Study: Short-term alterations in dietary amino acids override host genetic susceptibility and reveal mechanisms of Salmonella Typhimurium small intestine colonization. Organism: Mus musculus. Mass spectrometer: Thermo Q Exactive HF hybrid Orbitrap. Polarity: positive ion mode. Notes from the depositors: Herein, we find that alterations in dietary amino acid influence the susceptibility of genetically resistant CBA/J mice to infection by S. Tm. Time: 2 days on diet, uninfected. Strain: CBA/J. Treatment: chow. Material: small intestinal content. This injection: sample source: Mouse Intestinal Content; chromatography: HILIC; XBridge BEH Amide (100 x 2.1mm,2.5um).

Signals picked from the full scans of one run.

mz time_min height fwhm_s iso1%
596.416 1.55 4.6e6 3 35
496.340 1.55 4.2e6 4 24
130.159 1.55 6.0e6 3 9
515.315 1.57 3.3e7 4 28
498.288 1.57 6.4e6 5 32
513.299 1.57 3.8e6 4 28
500.304 1.59 3.8e7 5 29
517.331 1.60 6.0e7 5 28
482.293 1.60 1.3e7 5 27
464.283 1.61 1.6e7 6 29
496.273 1.62 6.9e6 6 27
514.283 1.63 3.8e6 6 -
531.310 1.65 2.6e7 7 30
247.108 1.66 4.2e6 1 -
247.108 1.73 5.1e6 7 -
347.298 1.80 2.0e8 4 20
397.179 1.84 1.1e7 4 21
234.149 1.84 4.6e6 4 14
456.332 1.84 4.3e6 4 27
564.356 1.85 8.9e6 4 31
247.108 1.86 5.3e7 4 10
493.209 1.86 1.6e7 4 28
229.098 1.86 6.9e6 4 5
195.123 1.88 6.0e6 2 -
123.055 1.90 6.3e6 2 -
123.055 1.92 9.4e6 2 -
195.123 1.93 1.0e7 7 10
123.055 1.93 1.0e7 2 7
123.055 1.95 1.0e7 4 -
471.281 1.96 7.7e6 9 24
550.341 1.99 6.0e6 14 30
515.315 2.11 1.8e7 12 28
520.340 2.17 5.3e6 13 30
496.340 2.23 6.9e6 12 -
139.050 2.33 5.8e6 2 -
139.050 2.33 1.4e7 1 -
139.050 2.35 3.1e7 1 -
500.304 2.38 3.8e7 15 29
139.050 2.39 6.1e7 2 -
517.330 2.40 6.6e7 16 29
496.273 2.40 1.1e7 15 26
514.283 2.40 7.3e6 14 28
464.283 2.40 1.9e7 19 30
482.293 2.40 1.3e7 19 28
580.351 2.40 3.7e6 15 -
140.054 2.40 4.1e6 3 4
531.310 2.47 6.6e7 17 29
369.165 2.47 5.9e6 6 -
500.249 2.47 9.0e6 10 27
503.315 2.54 7.1e6 14 27
243.134 2.54 3.6e6 8 -
493.281 2.85 7.4e7 12 31
74.096 2.86 5.7e6 11 -
533.325 3.06 3.2e8 20 30
498.288 3.06 3.4e7 20 -
1031.590 3.06 3.0e7 17 -
1033.595 3.06 6.0e6 17 -
535.321 3.08 1.3e7 20 -
438.239 3.11 6.6e6 23 -
480.278 3.12 4.9e7 38 -
462.267 3.12 5.3e6 19 -
436.160 3.12 4.9e6 11 24
1032.593 3.14 1.7e7 17 -
481.281 3.14 1.3e7 38 -
184.064 3.17 5.6e6 2 -
499.292 3.18 1.1e7 19 -
536.324 3.18 3.6e6 20 -
532.313 3.23 6.0e6 19 -
184.064 3.23 1.2e7 4 -
531.310 3.25 2.1e7 19 -
184.064 3.25 1.3e7 3 6
514.283 3.25 6.3e6 18 32
245.186 3.26 4.2e6 11 -
114.066 3.27 4.4e7 1 -
433.134 3.28 1.4e7 5 20
115.069 3.30 9.7e6 1 -
227.125 3.32 4.0e7 1 -
115.069 3.32 1.9e7 1 -
114.066 3.35 5.4e8 3 -
629.358 3.36 7.7e6 13 34
228.128 3.37 7.8e6 7 -
529.294 3.37 5.4e6 15 -
539.323 3.38 4.9e6 15 34
114.066 3.38 6.1e8 2 4
227.125 3.38 8.9e7 5 -
115.063 3.39 6.9e6 5 -
114.066 3.39 6.0e8 4 -
115.063 3.40 6.4e6 5 -
115.069 3.44 2.3e7 3 -
447.092 3.47 6.3e6 9 -
114.066 3.49 2.2e8 2 -
133.330 3.54 3.6e6 3 -
533.349 3.67 5.7e6 18 32
133.331 3.67 4.7e6 13 -
533.345 3.67 4.3e6 9 42
518.295 3.67 4.4e6 23 -
533.325 3.71 8.4e8 21 -
516.299 3.71 1.1e8 24 29
498.288 3.71 5.7e7 21 -
535.321 3.71 3.3e7 21 29
1031.590 3.71 6.3e7 18 60
535.331 3.71 4.0e7 20 12
1048.617 3.71 2.3e7 18 56
534.328 3.74 2.5e8 21 -
499.292 3.74 1.6e7 21 -
462.267 3.74 1.9e7 20 -
1040.605 3.75 4.8e6 14 40
463.270 3.78 5.7e6 20 -
133.329 3.78 5.3e6 10 -
104.107 3.80 2.7e7 2 -
104.107 3.82 5.5e7 2 -
104.107 3.84 6.8e7 1 -
104.107 3.85 1.0e8 2 -
104.107 3.88 1.2e8 2 -
104.107 3.89 1.2e8 2 6
531.310 3.90 4.2e6 12 -
104.107 3.91 1.2e8 3 0
556.297 3.94 5.5e6 8 26
148.133 3.96 4.6e6 3 -
104.107 3.98 3.6e7 1 -
148.133 3.98 5.8e6 1 -
632.405 3.98 6.3e6 6 -
148.133 4.00 5.6e6 4 8
574.352 4.00 3.8e6 7 30
614.351 4.01 5.4e6 10 -
104.107 4.03 1.0e7 2 -
76.076 4.04 4.1e6 4 4
797.468 4.12 3.6e6 9 49
140.071 4.15 4.0e6 2 -
231.170 4.19 7.7e6 4 13
140.071 4.20 9.0e6 3 -
140.071 4.27 5.0e6 2 -
141.034 4.30 3.7e6 2 -
141.034 4.31 5.0e6 1 -
141.034 4.35 6.7e6 2 6
141.034 4.37 6.7e6 4 -
160.133 4.39 3.1e7 8 9
528.317 4.42 5.0e6 13 -
229.155 4.50 5.8e6 7 -
152.057 4.50 4.3e6 4 -
152.057 4.52 5.0e6 2 -
563.336 4.53 1.8e7 8 30
546.309 4.53 1.6e7 8 30
138.055 4.53 7.7e6 6 -
462.111 4.53 5.2e6 6 -
461.108 4.54 2.2e7 6 -
255.065 4.57 5.1e6 6 -
431.097 4.57 7.7e7 6 23
182.081 4.59 8.8e6 1 -
182.081 4.62 1.6e7 1 -
182.081 4.65 2.1e7 5 10
137.071 4.67 4.9e6 2 -
137.071 4.70 8.4e6 2 -
137.071 4.73 8.5e6 3 8
146.092 4.74 7.5e6 2 -
642.418 4.74 5.9e6 6 31
146.092 4.76 1.4e7 1 -
913.515 4.77 7.9e6 6 51
215.103 4.77 4.7e6 5 10
146.092 4.78 1.5e7 4 6
166.086 4.80 1.3e7 1 -
208.116 4.80 4.3e6 1 -
120.081 4.81 6.9e6 1 -
205.097 4.82 1.7e7 3 -
166.086 4.82 2.6e7 1 13
208.116 4.82 5.5e6 1 -
188.071 4.83 1.5e7 3 13
191.089 4.84 4.8e6 6 4
120.081 4.84 2.0e7 2 -
174.137 4.84 1.0e7 2 -
205.097 4.85 1.9e7 2 13
208.116 4.85 6.5e6 4 -
120.081 4.87 2.9e7 3 -
166.086 4.88 6.2e7 5 10
217.155 4.88 6.8e6 5 10
120.081 4.89 2.9e7 2 -
235.119 4.89 9.2e6 9 12
174.137 4.90 2.3e7 4 10
128.131 4.90 6.9e6 4 -
120.081 4.91 2.3e7 1 -
120.081 4.93 2.0e7 2 -
132.102 4.94 6.2e6 1 -
146.118 4.98 5.7e6 4 8
86.097 4.98 8.8e6 3 -
132.102 4.99 4.4e7 1 -
86.097 4.99 1.1e7 1 -
86.097 5.00 1.2e7 1 -
132.102 5.01 6.0e7 3 7
86.097 5.02 1.5e7 4 6
132.102 5.04 6.0e7 4 -
628.403 5.06 7.8e6 4 31
261.108 5.07 6.8e6 5 11
254.161 5.08 1.1e7 2 -
172.108 5.08 3.8e6 2 -
172.108 5.11 6.0e6 2 7
565.176 5.12 5.2e6 6 24
254.161 5.13 3.0e7 3 12
254.161 5.15 3.1e7 4 12
611.267 5.17 6.2e6 6 28
229.155 5.18 4.4e6 2 -
118.086 5.19 4.2e6 2 -
565.155 5.20 8.3e6 6 -
229.155 5.20 4.9e6 2 -
943.526 5.21 2.0e7 5 55
118.086 5.22 6.2e6 4 -
229.155 5.23 5.5e6 7 13
132.102 5.24 5.5e6 2 -
86.097 5.26 4.9e6 2 -
132.102 5.27 2.1e7 2 -
215.139 5.28 5.6e6 2 -
132.102 5.28 3.6e7 2 -
86.097 5.30 1.5e7 2 -
215.139 5.30 7.3e6 2 11
86.097 5.31 1.7e7 1 6
203.139 5.31 5.2e6 1 -
86.097 5.32 1.6e7 1 6
132.102 5.33 4.1e7 3 7
86.097 5.34 1.6e7 3 -
203.139 5.36 1.1e7 4 10
577.334 5.38 4.5e6 3 28
122.924 5.51 5.2e6 2 1
156.042 5.52 9.1e6 1 -
118.086 5.53 2.4e7 1 -
156.042 5.56 2.3e7 4 5
144.102 5.57 3.9e6 5 8
118.086 5.57 1.5e8 1 -
150.058 5.58 6.0e6 2 7
684.356 5.58 3.6e6 7 -
150.058 5.59 6.7e6 4 6
118.086 5.59 1.6e8 4 6
226.155 5.61 7.9e6 6 12
119.090 5.63 5.6e6 2 -
257.053 5.63 3.6e6 3 9
171.169 5.70 3.6e7 1 -
189.123 5.71 4.5e6 2 -
165.131 5.71 4.8e6 1 -
286.140 5.72 4.2e6 4 13
162.112 5.72 5.5e6 1 -
613.282 5.73 2.1e7 6 29
497.133 5.73 9.4e6 4 20
162.112 5.73 6.2e6 3 -
171.169 5.74 4.1e8 4 0
172.172 5.74 2.8e7 4 3
165.131 5.74 8.1e6 2 8
189.123 5.74 7.4e6 2 9
215.139 5.74 5.3e6 5 11
259.092 5.74 4.1e6 4 12
229.155 5.74 4.9e7 4 12
271.140 5.74 1.2e7 5 -
170.163 5.74 4.1e6 4 -
241.155 5.75 6.5e6 5 16
74.096 5.80 4.0e6 3 -
153.158 5.82 6.0e6 3 -
402.161 5.82 5.1e6 10 15
209.103 5.83 3.7e6 2 10
407.116 5.86 5.2e6 8 15
171.169 5.87 6.7e6 5 -
228.146 5.93 4.7e6 5 10
118.086 5.96 1.0e7 1 -
171.169 5.97 7.2e6 2 -
182.081 5.98 1.8e7 2 -
118.086 5.98 1.7e7 2 -
323.182 5.99 2.0e7 5 16
182.081 6.00 2.7e7 1 -
171.169 6.00 9.6e6 2 -
282.120 6.01 1.5e7 5 12
126.136 6.01 7.8e6 1 -
72.081 6.02 6.6e6 1 -
165.055 6.03 5.9e6 6 10
136.076 6.03 5.7e6 4 8
182.081 6.04 3.2e7 3 10
126.136 6.04 1.1e7 1 -
171.169 6.05 1.4e7 3 -
126.136 6.06 1.2e7 1 6
72.081 6.06 8.5e6 4 4
118.086 6.07 2.5e7 2 5
80.131 6.07 4.8e6 6 5
126.136 6.07 1.3e7 2 6
695.378 6.07 5.4e6 5 37
289.139 6.08 5.2e6 3 13
171.169 6.09 2.8e7 2 -
118.086 6.09 1.9e7 2 -
229.155 6.10 6.0e7 7 13
174.113 6.10 3.6e6 6 9
311.121 6.11 9.1e6 2 12
217.068 6.11 5.7e6 2 9
116.071 6.13 5.9e6 2 -
90.977 6.14 3.8e6 1 -
171.169 6.16 8.5e7 5 7
90.977 6.16 9.0e6 1 -
193.151 6.17 4.9e6 5 8
158.964 6.17 5.8e6 2 -
90.977 6.18 1.4e7 1 -
90.977 6.18 2.1e7 2 -
226.951 6.19 4.2e7 2 -
294.939 6.19 5.1e6 2 -
116.071 6.19 1.1e7 5 6
241.155 6.21 8.8e6 8 13
702.863 6.21 4.3e6 5 -
226.951 6.22 5.9e7 4 3
362.926 6.22 1.5e7 5 6
158.964 6.22 1.4e7 6 -
430.914 6.22 1.4e7 5 7
498.901 6.22 9.1e6 5 9
294.939 6.22 7.5e6 4 -
566.888 6.22 6.0e6 5 11
634.876 6.22 4.8e6 5 11
90.977 6.23 2.8e7 4 1
270.156 6.28 3.7e6 5 12
162.113 6.32 3.6e6 3 -
241.155 6.41 6.5e6 12 -
162.113 6.42 4.2e6 6 8
205.068 6.44 5.1e7 5 7
266.160 6.45 3.8e6 5 12
214.130 6.48 6.0e6 5 9
153.158 6.49 5.0e6 2 -
153.158 6.50 5.4e6 3 7
124.087 6.52 4.6e6 2 -
124.087 6.54 5.8e6 4 -
124.087 6.55 5.6e6 2 6
267.134 6.59 5.9e6 6 -
219.134 6.60 5.3e6 5 9
190.107 6.62 7.4e6 3 9
213.123 6.62 4.6e6 7 -
213.123 6.66 5.3e6 3 -
189.123 6.68 2.1e7 2 -
187.108 6.68 5.2e6 3 -
213.123 6.68 5.2e6 1 -
189.123 6.71 2.5e7 3 9
187.108 6.74 9.2e6 6 9
236.149 6.80 1.1e7 5 12
176.092 6.80 3.7e6 1 -
213.123 6.81 6.6e6 11 11
176.092 6.83 9.5e6 2 -
201.984 6.85 5.4e6 5 4
176.092 6.86 1.4e7 4 8
190.098 6.90 5.1e6 4 10
258.108 6.91 4.7e6 3 -
247.129 6.94 3.9e6 3 -
277.089 6.94 7.7e6 5 10
132.077 6.95 5.7e6 1 -
247.129 6.96 6.0e6 1 -
246.145 6.96 6.2e6 4 11
132.077 6.98 3.0e7 1 -
247.129 6.99 8.4e6 2 12
217.130 6.99 6.5e6 2 -
132.077 7.00 4.7e7 1 -
132.077 7.01 6.0e7 1 -
217.130 7.01 7.4e6 4 9
206.165 7.01 3.8e6 5 13
132.077 7.02 7.0e7 2 4
74.096 7.02 3.9e6 40 -
367.205 7.02 3.7e6 5 20
281.113 7.07 8.2e6 5 14
90.055 7.07 6.7e6 2 -
132.077 7.10 2.9e7 2 -
90.055 7.10 1.3e7 2 -
90.055 7.12 1.4e7 3 3
467.250 7.12 5.7e6 5 22
146.081 7.15 3.6e6 4 7
90.055 7.16 7.1e6 2 -
198.087 7.17 1.3e7 2 -
198.087 7.20 1.6e7 1 9
146.081 7.24 3.7e6 6 -
189.123 7.25 5.4e6 5 9
217.118 7.30 4.1e6 5 11
120.065 7.38 5.3e6 2 -
269.161 7.39 5.5e6 5 12
120.065 7.43 7.8e6 5 -
245.113 7.43 6.4e6 6 11
247.129 7.45 3.6e6 2 -
303.119 7.45 5.6e6 5 14
266.160 7.46 2.7e7 5 12
247.129 7.48 5.1e6 2 10
256.093 7.50 4.6e6 5 11
414.198 7.59 4.1e6 6 19
218.125 7.63 6.7e6 4 8
266.160 7.66 2.1e7 5 11
873.522 7.66 4.1e6 4 42
780.388 7.74 5.3e6 7 39
252.144 7.77 4.9e6 5 11
297.108 7.77 4.2e6 5 14
74.096 7.78 3.8e6 47 -
147.076 7.79 7.7e6 2 -
130.050 7.79 4.7e6 1 -
166.053 7.80 5.0e6 3 -
148.060 7.80 6.7e6 1 -
203.103 7.80 5.7e6 2 -
130.050 7.81 1.7e7 2 -
147.076 7.82 2.0e7 2 -
229.118 7.82 3.9e6 6 -
148.060 7.83 2.2e7 1 -
148.060 7.85 3.7e7 1 6
147.076 7.85 3.2e7 2 0
130.050 7.85 3.0e7 3 6
267.109 7.85 6.0e6 5 12
74.096 7.85 3.7e6 4 -
84.045 7.86 7.8e6 3 -
147.076 7.87 2.6e7 2 -
156.150 7.88 1.1e7 2 -
